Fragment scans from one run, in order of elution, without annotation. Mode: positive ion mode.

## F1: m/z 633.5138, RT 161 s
Dominant (over 30%): 633.5128
Intermediate (5 to 30%): 59.0631 353.2021 355.2114
Minor (up to 5%): 103.0889 373.2274 489.3048 548.3677 573.2846 616.1665

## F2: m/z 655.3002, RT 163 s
Dominant (over 30%): 582.2430 638.3040
Intermediate (5 to 30%): 526.1819 581.2413 637.3011
Minor (up to 5%): 337.0228 393.0858 525.1765

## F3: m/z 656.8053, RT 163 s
Dominant (over 30%): 583.2461 637.2994 639.3089
Intermediate (5 to 30%): 526.1816 527.1822 581.2372 582.2452 640.3104 654.3285 656.8043

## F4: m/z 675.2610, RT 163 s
Dominant (over 30%): 675.2564
Intermediate (5 to 30%): 267.1240 323.1846 324.1884 472.2406 490.2527 528.2999 545.3054 546.3126 602.3729

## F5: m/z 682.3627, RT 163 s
Dominant (over 30%): 682.3580
Intermediate (5 to 30%): 581.2413 637.2975
Minor (up to 5%): 393.0879 525.1735

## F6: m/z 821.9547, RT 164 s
Dominant (over 30%): 637.2993 659.2820
Intermediate (5 to 30%): 581.2373 654.3258 656.8036
Minor (up to 5%): 353.2628 638.2990

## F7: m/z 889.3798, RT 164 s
Dominant (over 30%): 253.0896 695.3509
Intermediate (5 to 30%): 59.0629 195.0356 889.3790
Minor (up to 5%): 252.2796 831.3472

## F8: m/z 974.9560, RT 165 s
Dominant (over 30%): 637.2991 659.2826 974.9539
Intermediate (5 to 30%): 581.2417 638.3039 639.3015 654.3273
Minor (up to 5%): 640.3089 643.3181 644.3134

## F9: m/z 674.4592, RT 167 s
Dominant (over 30%): 323.1849 489.2484 527.2990 545.3075 601.3731 674.4581
Intermediate (5 to 30%): 267.1224 415.1772 433.1829 471.2399

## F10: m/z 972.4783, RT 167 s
Dominant (over 30%): 637.3013
Intermediate (5 to 30%): 581.2396 654.3290 972.4765
Minor (up to 5%): 525.1740

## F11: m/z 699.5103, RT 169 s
Dominant (over 30%): 295.1944 369.2390 625.4733 699.5026
Intermediate (5 to 30%): 313.2031 387.2411 429.2502 607.4575 639.3124 639.4856

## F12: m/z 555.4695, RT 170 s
Dominant (over 30%): 555.4638
Intermediate (5 to 30%): 59.0644 224.0608 355.0684 356.0696 371.1014 372.1005 435.2397 451.2361 497.2731

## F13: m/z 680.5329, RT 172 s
Dominant (over 30%): 313.2715 314.2761 315.2785 331.2835 332.2884 333.2878 349.3138 350.2567 350.3177 515.3965

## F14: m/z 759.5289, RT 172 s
Dominant (over 30%): 429.2500 699.5038 759.5216
Intermediate (5 to 30%): 295.1946 313.2037 369.2303 387.2382 607.4567 625.4669
Minor (up to 5%): 447.2602

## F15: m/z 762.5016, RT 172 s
Dominant (over 30%): 432.2259 762.4993
Intermediate (5 to 30%): 295.1949 369.2336 699.5045 700.5108
Minor (up to 5%): 313.2049 450.2350 625.4758 702.5018

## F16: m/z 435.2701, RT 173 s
Dominant (over 30%): 353.2675
Intermediate (5 to 30%): 104.9931 301.2077 314.9817 375.2478 435.2654

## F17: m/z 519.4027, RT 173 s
Dominant (over 30%): 239.1608 325.2696 519.3977
Intermediate (5 to 30%): 303.2288
Minor (up to 5%): 195.0347 217.0184 338.9612 459.2293 484.3763 501.3885

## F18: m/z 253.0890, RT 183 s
Dominant (over 30%): 59.0626 116.9683 195.0361
Intermediate (5 to 30%): 253.0871
Minor (up to 5%): 88.9379 114.9525 134.9776 152.9930

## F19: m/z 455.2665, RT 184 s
Dominant (over 30%): 321.2092 455.2686
Intermediate (5 to 30%): 150.0277 335.2209 339.2188 395.2508 420.3569
Minor (up to 5%): 395.2346 397.3022 397.3261

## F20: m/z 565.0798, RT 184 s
Dominant (over 30%): 195.0377 329.0056 371.0525
Intermediate (5 to 30%): 310.9933 371.0798 565.0751
Minor (up to 5%): 353.0515

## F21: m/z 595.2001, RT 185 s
Dominant (over 30%): 59.0618 401.1909 524.4558 542.4728 560.4756 577.4770
Intermediate (5 to 30%): 279.2219 478.4016 541.4669 578.4815

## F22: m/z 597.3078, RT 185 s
Dominant (over 30%): 562.4849 597.3089
Intermediate (5 to 30%): 59.0629 281.2496 299.2600 404.3540 544.4799 579.4869
Minor (up to 5%): 561.4838 580.4912

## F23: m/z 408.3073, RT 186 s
Dominant (over 30%): 221.1754 250.1782 266.1726 408.3079
Intermediate (5 to 30%): 81.0196 178.1202 206.1516 248.1612 362.3024 406.2913

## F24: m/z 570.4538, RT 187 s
Dominant (over 30%): 377.3392 570.4554
Intermediate (5 to 30%): 371.2279 499.4550 517.4624 535.4514 553.4296 553.4724
Minor (up to 5%): 89.0616 133.0860

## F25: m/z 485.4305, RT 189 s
Dominant (over 30%): 100.1131 485.4247
Intermediate (5 to 30%): 83.0868
Minor (up to 5%): 195.0388

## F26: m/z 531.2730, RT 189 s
Dominant (over 30%): 119.0857 531.2756
Intermediate (5 to 30%): 133.0660 263.1281 397.2014 411.1759
Minor (up to 5%): 117.0716 135.0819 235.1469 307.1172

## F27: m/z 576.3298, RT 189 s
Dominant (over 30%): 119.0848 531.2752 576.3336
Intermediate (5 to 30%): 133.0660 263.1238 379.2812 397.1980 411.1775 559.2911
Minor (up to 5%): 165.1343

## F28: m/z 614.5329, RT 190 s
Dominant (over 30%): 263.2369 281.2476 299.2568 317.2670 561.4819 579.4957 597.5038
Intermediate (5 to 30%): 245.2252 415.2500 614.5256

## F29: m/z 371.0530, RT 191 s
Dominant (over 30%): 116.9683 195.0354 371.0511
Intermediate (5 to 30%): 59.0627 134.9799 268.2617 268.9492 310.9561 310.9993 329.0076

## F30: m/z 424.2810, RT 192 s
Dominant (over 30%): 239.1489 323.2247 407.3356 424.2863
Intermediate (5 to 30%): 89.0622 237.1470 341.2333 389.3492 406.2873 422.2690

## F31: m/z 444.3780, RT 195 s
Dominant (over 30%): 59.0628 310.2124 324.2285 444.3773
Intermediate (5 to 30%): 100.1131 309.2090 323.2232 342.2361 384.2506
Minor (up to 5%): 328.2249

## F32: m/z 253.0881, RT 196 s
Dominant (over 30%): 59.0626 116.9686 195.0355
Intermediate (5 to 30%): 253.0902
Minor (up to 5%): 114.9514 134.9783 152.9891

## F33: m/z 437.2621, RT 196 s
Dominant (over 30%): 59.0634 437.2593
Intermediate (5 to 30%): 111.0909 195.0389 256.9583 256.9706 316.9879

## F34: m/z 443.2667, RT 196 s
Dominant (over 30%): 309.2096 323.2253 443.2652
Intermediate (5 to 30%): 327.2193 341.2367 383.2517
Minor (up to 5%): 324.2264 401.2568

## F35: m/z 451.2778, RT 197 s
Dominant (over 30%): 59.0625 342.3048 389.2710 416.3445 416.3602 451.2721
Intermediate (5 to 30%): 149.0238 342.3315 433.3801 434.2002

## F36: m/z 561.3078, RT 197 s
Dominant (over 30%): 217.0184
Intermediate (5 to 30%): 367.2789 561.3080

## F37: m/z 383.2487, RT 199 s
Dominant (over 30%): 323.2242 341.2343 383.2521
Minor (up to 5%): 239.1801 309.2050 324.2242 359.2446

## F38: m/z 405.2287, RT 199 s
Dominant (over 30%): 405.2295
Intermediate (5 to 30%): 134.9838 347.2379
Minor (up to 5%): 95.0862 163.1516 195.0283 229.1943 241.0204 314.2869 323.2395

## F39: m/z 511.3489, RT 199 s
Dominant (over 30%): 59.0628 511.3501
Intermediate (5 to 30%): 184.0709
Minor (up to 5%): 195.0347

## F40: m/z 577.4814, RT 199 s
Dominant (over 30%): 517.2523 559.4684 577.4781
Intermediate (5 to 30%): 232.9832 250.9937 293.0022 405.3700 419.3943 535.2645 541.4509

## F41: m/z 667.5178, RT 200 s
Dominant (over 30%): 323.2254 607.4962 667.5142
Intermediate (5 to 30%): 309.2076 341.2337 383.2458 625.5023
Minor (up to 5%): 327.2213 327.2346 401.2486

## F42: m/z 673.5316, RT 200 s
Dominant (over 30%): 329.2426 673.5307
Intermediate (5 to 30%): 367.2788
Minor (up to 5%): 315.2257 389.2732 613.5048 638.4623

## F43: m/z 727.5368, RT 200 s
Dominant (over 30%): 667.5142
Intermediate (5 to 30%): 309.2102 323.2242 383.2472 443.2654 607.4952 727.5343
Minor (up to 5%): 327.2282 341.2415 668.5078

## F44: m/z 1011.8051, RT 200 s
Dominant (over 30%): 667.5143 1011.8073
Intermediate (5 to 30%): 668.5256 727.5300 951.7811
Minor (up to 5%): 309.2092 383.2381 401.2502 948.7247 951.7985

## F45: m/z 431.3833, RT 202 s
Dominant (over 30%): 237.0819 431.3839
Intermediate (5 to 30%): 116.9687 161.0367 163.1469 175.1485 195.0361 228.1945 244.1897 244.2542

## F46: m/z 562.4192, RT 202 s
Dominant (over 30%): 217.0168 562.4193
Intermediate (5 to 30%): 218.0193 368.2812 545.2870
Minor (up to 5%): 104.1082 133.0987 184.0758 367.2838 527.3951

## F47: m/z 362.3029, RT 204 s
Dominant (over 30%): 327.2890 345.2987
Intermediate (5 to 30%): 253.2539 362.3039
Minor (up to 5%): 57.0727 71.0870 95.0862 109.1008 235.2371 271.2626

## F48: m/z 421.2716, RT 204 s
Dominant (over 30%): 169.0260 421.2676
Intermediate (5 to 30%): 59.0637 112.9986 195.0367 256.9695 314.0049 361.0080 361.2078
Minor (up to 5%): 198.9558

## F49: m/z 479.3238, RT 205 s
Dominant (over 30%): 59.0626
Intermediate (5 to 30%): 195.0400
Minor (up to 5%): 323.2217

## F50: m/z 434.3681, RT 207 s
Dominant (over 30%): 342.3059 416.3456
Intermediate (5 to 30%): 123.1125 131.0707 314.9801 353.3135 374.9984 399.3209 417.3781 434.3657

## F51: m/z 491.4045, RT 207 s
Dominant (over 30%): 59.0625 431.2429 491.4017
Intermediate (5 to 30%): 195.0314 297.2408 379.1710 409.3055 432.2757 474.2572 474.3601

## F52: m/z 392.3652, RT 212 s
Dominant (over 30%): 59.0626 149.0230 150.0260
Intermediate (5 to 30%): 167.0347 256.2610 375.3571 392.3624
Minor (up to 5%): 113.0598 163.0764 168.0348

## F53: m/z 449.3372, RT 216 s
Dominant (over 30%): 59.0630 449.3355
Intermediate (5 to 30%): 116.9695 129.0564 254.9989 342.3089 396.3133 414.3297 431.0135 432.3328

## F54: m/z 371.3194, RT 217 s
Dominant (over 30%): 116.9679 195.0358
Intermediate (5 to 30%): 59.0628 134.9784 268.2596 268.9560 309.2806 310.9962 329.0094 353.0478

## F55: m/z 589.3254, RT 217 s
Dominant (over 30%): 589.3262
Intermediate (5 to 30%): 59.0629 201.0428 395.0734
Minor (up to 5%): 195.0352 196.0412 395.2916 427.0086 529.2976 572.4273

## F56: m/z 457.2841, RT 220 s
Dominant (over 30%): 323.2248 457.2831
Intermediate (5 to 30%): 341.2376 397.2608
Minor (up to 5%): 314.9840 396.9852 439.2695

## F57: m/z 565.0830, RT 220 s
Dominant (over 30%): 195.0352 371.0541
Intermediate (5 to 30%): 329.0117 565.0841
Minor (up to 5%): 116.9669 268.9518 310.9965 353.0389

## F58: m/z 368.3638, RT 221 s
Dominant (over 30%): 59.0631 368.3656
Minor (up to 5%): 149.0234 310.3026 333.1991 351.2073

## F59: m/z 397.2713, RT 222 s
Dominant (over 30%): 397.2701
Intermediate (5 to 30%): 149.0248 150.0270 323.2272 380.2184
Minor (up to 5%): 71.0830 88.0793 101.0607 341.2512 380.2651

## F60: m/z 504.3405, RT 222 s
Dominant (over 30%): 195.0365
Intermediate (5 to 30%): 116.9686 428.3683
Minor (up to 5%): 134.9787 152.9890 444.2931 446.3884 446.4122 487.2939 504.3406

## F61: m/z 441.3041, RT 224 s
Dominant (over 30%): 441.3040
Intermediate (5 to 30%): 175.0462 307.2434
Minor (up to 5%): 82.9449 325.2544 381.2822 381.3035 382.3061 383.3049

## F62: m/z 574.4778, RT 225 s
Dominant (over 30%): 557.4540 574.4761
Intermediate (5 to 30%): 277.2176 279.2354 369.2841 373.2943 473.3481 539.4395
Minor (up to 5%): 121.1039 521.2780

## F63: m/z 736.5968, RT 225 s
Dominant (over 30%): 341.3038 342.3063 359.3150 360.3176 361.3197 377.3435 378.2884 557.4405
Intermediate (5 to 30%): 343.3087 378.3470

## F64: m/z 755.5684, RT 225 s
Dominant (over 30%): 397.2715 755.5663
Intermediate (5 to 30%): 323.2235 341.2382 415.2690 576.4203 663.5189 681.5264
Minor (up to 5%): 489.3118 530.3899

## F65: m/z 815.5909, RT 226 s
Dominant (over 30%): 457.2820 755.5648 815.5865
Intermediate (5 to 30%): 323.2254 341.2352 397.2625 415.2725 663.5226 681.5267
Minor (up to 5%): 475.2891

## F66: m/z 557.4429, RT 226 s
Dominant (over 30%): 378.2903 557.4452
Intermediate (5 to 30%): 245.1583 323.2258 341.2337 415.2737
Minor (up to 5%): 223.0487 341.3065

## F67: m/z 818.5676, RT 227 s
Dominant (over 30%): 460.2575 818.5641
Intermediate (5 to 30%): 323.2254
Minor (up to 5%): 341.2368 397.2622 478.2723 663.5234 681.5294 755.5670 756.5700

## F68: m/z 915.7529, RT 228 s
Dominant (over 30%): 378.2899 557.4431
Intermediate (5 to 30%): 736.5943
Minor (up to 5%): 557.9375

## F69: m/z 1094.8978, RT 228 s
Dominant (over 30%): 557.4434 736.5972
Intermediate (5 to 30%): 376.3390 378.2906 915.7426
Minor (up to 5%): 359.3219 360.3207 377.3466 557.9453 915.7696

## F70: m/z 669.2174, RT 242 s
Dominant (over 30%): 669.2267
Intermediate (5 to 30%): 59.0627
Minor (up to 5%): 196.0421

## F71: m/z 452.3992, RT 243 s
Dominant (over 30%): 239.1483 417.3722 435.3812 452.3941
Intermediate (5 to 30%): 89.0593 133.0879 399.3575
Minor (up to 5%): 59.0630 319.2628 337.2749

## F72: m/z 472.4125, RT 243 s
Dominant (over 30%): 59.0629 413.2674 472.4083
Intermediate (5 to 30%): 323.2397 338.2064 341.3070 391.3978 409.4092 437.3961 455.2632

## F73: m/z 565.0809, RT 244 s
Dominant (over 30%): 371.0550
Intermediate (5 to 30%): 195.0358 310.9986 329.0086 565.0812
Minor (up to 5%): 116.9683 268.9475

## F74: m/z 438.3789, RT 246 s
Dominant (over 30%): 239.1501 421.3487 438.3762
Intermediate (5 to 30%): 59.0630 89.0616 133.0860 256.9652 403.2456 403.3457
Minor (up to 5%): 151.1002

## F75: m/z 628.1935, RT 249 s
Dominant (over 30%): 355.0710 371.1019 611.2905 628.1904
Intermediate (5 to 30%): 223.0658 237.0854 266.9993 341.0204 445.1151 474.2077

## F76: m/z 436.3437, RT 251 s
Dominant (over 30%): 149.0227 391.2856 436.3392
Intermediate (5 to 30%): 113.1321 167.0333 249.2054 261.1471 278.2024 279.1584 294.2068

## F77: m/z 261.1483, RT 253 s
Dominant (over 30%): 98.9755 99.9806 141.0059 158.9974 160.0024 160.0391
Intermediate (5 to 30%): 98.9911 140.9615 159.0309 159.0523

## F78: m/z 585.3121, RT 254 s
Dominant (over 30%): 195.0359
Intermediate (5 to 30%): 116.9673 585.3109
Minor (up to 5%): 134.9784 423.3117 524.9549

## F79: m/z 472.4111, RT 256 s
Dominant (over 30%): 472.4095
Intermediate (5 to 30%): 59.0632 337.2361 413.2611
Minor (up to 5%): 100.1131 338.2617

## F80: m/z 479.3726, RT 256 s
Dominant (over 30%): 419.3459 479.3697
Intermediate (5 to 30%): 153.0527 165.0915 177.0903 265.1785 279.1960 335.2660 391.3216 461.3684

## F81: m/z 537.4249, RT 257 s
Dominant (over 30%): 537.4255
Intermediate (5 to 30%): 59.0625
Minor (up to 5%): 147.0641 195.0408 281.0697 282.0494 457.3463 477.3170 477.3417 479.2090

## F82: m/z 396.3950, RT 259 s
Dominant (over 30%): 59.0630 149.0233 379.2118 396.3940
Intermediate (5 to 30%): 71.0863 101.0602 113.1349 249.0793 261.1518 361.2000

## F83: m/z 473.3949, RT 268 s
Dominant (over 30%): 59.0629 195.0369 473.3940
Intermediate (5 to 30%): 116.9697 237.0894 279.0971 413.2710
Minor (up to 5%): 278.2029

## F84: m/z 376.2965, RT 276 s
Dominant (over 30%): 341.3040 359.3180 376.2930
Intermediate (5 to 30%): 256.9652 267.2669 374.2661
Minor (up to 5%): 57.0711 260.1308 314.9831 359.2779

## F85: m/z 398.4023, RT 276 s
Dominant (over 30%): 338.3418 339.3453
Intermediate (5 to 30%): 59.0633 60.0665 303.3032 321.3158 322.3207 398.4030
Minor (up to 5%): 135.1168 304.3151

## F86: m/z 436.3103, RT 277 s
Dominant (over 30%): 376.2881 436.3092
Intermediate (5 to 30%): 374.2695 394.2981
Minor (up to 5%): 98.9743 419.3089

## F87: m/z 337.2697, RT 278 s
Dominant (over 30%): 279.0957
Intermediate (5 to 30%): 59.0640 201.0469 216.9477 216.9674 277.0264 295.0352 337.2738
Minor (up to 5%): 59.0903 116.9657

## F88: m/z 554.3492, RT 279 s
Dominant (over 30%): 217.0184
Intermediate (5 to 30%): 360.3258 554.3514
Minor (up to 5%): 371.1021 436.3082

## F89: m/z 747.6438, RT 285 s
Dominant (over 30%): 360.3234 361.3259 409.3275 410.3309
Intermediate (5 to 30%): 184.0739
Minor (up to 5%): 687.3943 729.5997 730.4777

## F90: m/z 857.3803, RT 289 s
Dominant (over 30%): 237.0825 857.3851
Intermediate (5 to 30%): 195.0364
Minor (up to 5%): 116.9684 643.2874

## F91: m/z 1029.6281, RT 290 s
Dominant (over 30%): 643.2889 1029.6256
Intermediate (5 to 30%): 621.3091 622.3116
Minor (up to 5%): 409.3298 638.3362 639.3411

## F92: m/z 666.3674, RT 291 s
Dominant (over 30%): 621.3094 666.3669
Intermediate (5 to 30%): 509.1849 565.2466
Minor (up to 5%): 433.1579 453.1239

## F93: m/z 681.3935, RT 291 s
Dominant (over 30%): 621.3086
Intermediate (5 to 30%): 59.0635 453.1243 509.1830 565.2443
Minor (up to 5%): 223.0518 271.2063 279.1156 335.1793 622.3110

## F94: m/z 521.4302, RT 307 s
Dominant (over 30%): 59.0629 521.4332
Intermediate (5 to 30%): 195.0348
Minor (up to 5%): 417.1660 445.3706 461.0695 503.3965 503.4174 504.2942 504.4174

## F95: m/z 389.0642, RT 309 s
Dominant (over 30%): 195.0364
Intermediate (5 to 30%): 116.9683 371.0544 389.0699
Minor (up to 5%): 134.9797

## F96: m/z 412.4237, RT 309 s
Dominant (over 30%): 59.0622 217.0191 292.9987 367.3774 412.4252
Intermediate (5 to 30%): 218.0172 232.9865 285.2974 352.0390 395.2541

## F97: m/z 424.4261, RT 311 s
Dominant (over 30%): 59.0627 424.4265
Intermediate (5 to 30%): 239.1490 407.3382
Minor (up to 5%): 89.0600 133.0855 284.2939

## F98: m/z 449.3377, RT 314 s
Dominant (over 30%): 59.0627 449.3316
Intermediate (5 to 30%): 195.0375 197.0376

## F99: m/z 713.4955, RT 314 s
Dominant (over 30%): 713.4970
Intermediate (5 to 30%): 654.4256
Minor (up to 5%): 86.0956 162.9536 184.0730 444.2119 475.2565 503.2812 503.3050 706.1936

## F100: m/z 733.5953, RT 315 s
Dominant (over 30%): 675.5413
Intermediate (5 to 30%): 184.0730 733.5912

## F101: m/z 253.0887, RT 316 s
Dominant (over 30%): 59.0636 116.9688 195.0373
Intermediate (5 to 30%): 134.9796
Minor (up to 5%): 152.9895

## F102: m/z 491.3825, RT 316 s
Dominant (over 30%): 59.0625 491.3871
Intermediate (5 to 30%): 195.0350
Minor (up to 5%): 267.0313

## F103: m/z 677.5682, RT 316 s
Dominant (over 30%): 184.0743 185.0765
Intermediate (5 to 30%): 186.0782
Minor (up to 5%): 125.0009 659.5374 675.3641

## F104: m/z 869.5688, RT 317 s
Dominant (over 30%): 675.5413
Intermediate (5 to 30%): 184.0733 869.5673

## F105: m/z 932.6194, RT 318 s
Dominant (over 30%): 259.1691 897.5865 915.5884 932.6235
Intermediate (5 to 30%): 803.4675 841.5297 859.5327 872.4397 901.4458 915.6329

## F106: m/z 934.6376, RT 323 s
Dominant (over 30%): 934.6398
Intermediate (5 to 30%): 471.2383 527.2990 581.2383 637.3002 675.3510 693.3630 731.4150 749.4257 805.4890

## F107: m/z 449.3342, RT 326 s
Dominant (over 30%): 59.0625 449.3367
Intermediate (5 to 30%): 195.0269 388.9926 419.2441

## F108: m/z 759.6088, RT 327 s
Dominant (over 30%): 184.0735 701.5563

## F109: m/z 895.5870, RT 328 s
Dominant (over 30%): 701.5558
Intermediate (5 to 30%): 184.0729 895.5901
Minor (up to 5%): 723.5432

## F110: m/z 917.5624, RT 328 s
Dominant (over 30%): 723.5364
Intermediate (5 to 30%): 540.4806 664.4745 917.5726

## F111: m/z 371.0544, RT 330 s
Dominant (over 30%): 116.9682 195.0354 371.0561
Intermediate (5 to 30%): 59.0621 162.9455 263.2560 268.9471 310.9956 329.0023 361.7542

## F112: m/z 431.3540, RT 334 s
Dominant (over 30%): 165.0909 166.0931 195.0347 237.0826
Intermediate (5 to 30%): 116.9682 151.0754 164.1166 167.0685 167.0938 206.1236

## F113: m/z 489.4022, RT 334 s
Dominant (over 30%): 489.4012
Intermediate (5 to 30%): 59.0620 195.0371 237.0856 295.1285 431.3553
Minor (up to 5%): 237.0745

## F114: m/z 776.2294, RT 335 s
Dominant (over 30%): 355.0689 371.1013 776.2294
Intermediate (5 to 30%): 184.0729 281.0515 341.0156 429.0866 445.1197 503.1044 741.2042

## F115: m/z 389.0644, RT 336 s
Dominant (over 30%): 195.0363
Intermediate (5 to 30%): 116.9681 371.0539 389.0644
Minor (up to 5%): 134.9781 152.9896

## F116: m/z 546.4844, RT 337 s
Dominant (over 30%): 100.1129 511.4387 529.3755
Intermediate (5 to 30%): 55.0575 83.0889 195.0356 529.3484 529.3630
Minor (up to 5%): 466.3959

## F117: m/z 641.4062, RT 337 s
Dominant (over 30%): 195.0367
Intermediate (5 to 30%): 116.9668 253.0890 371.0569 389.0583 565.0811 641.4008
Minor (up to 5%): 329.0050

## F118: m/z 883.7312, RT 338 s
Dominant (over 30%): 469.3639 689.5553
Intermediate (5 to 30%): 184.0724 437.3578 883.7332

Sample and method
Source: Homo sapiens
Study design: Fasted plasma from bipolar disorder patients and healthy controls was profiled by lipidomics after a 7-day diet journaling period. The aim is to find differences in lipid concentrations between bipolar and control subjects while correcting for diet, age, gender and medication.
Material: fasted plasma
Clinical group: healthy control
Method: positive mode QTOF
Dataset: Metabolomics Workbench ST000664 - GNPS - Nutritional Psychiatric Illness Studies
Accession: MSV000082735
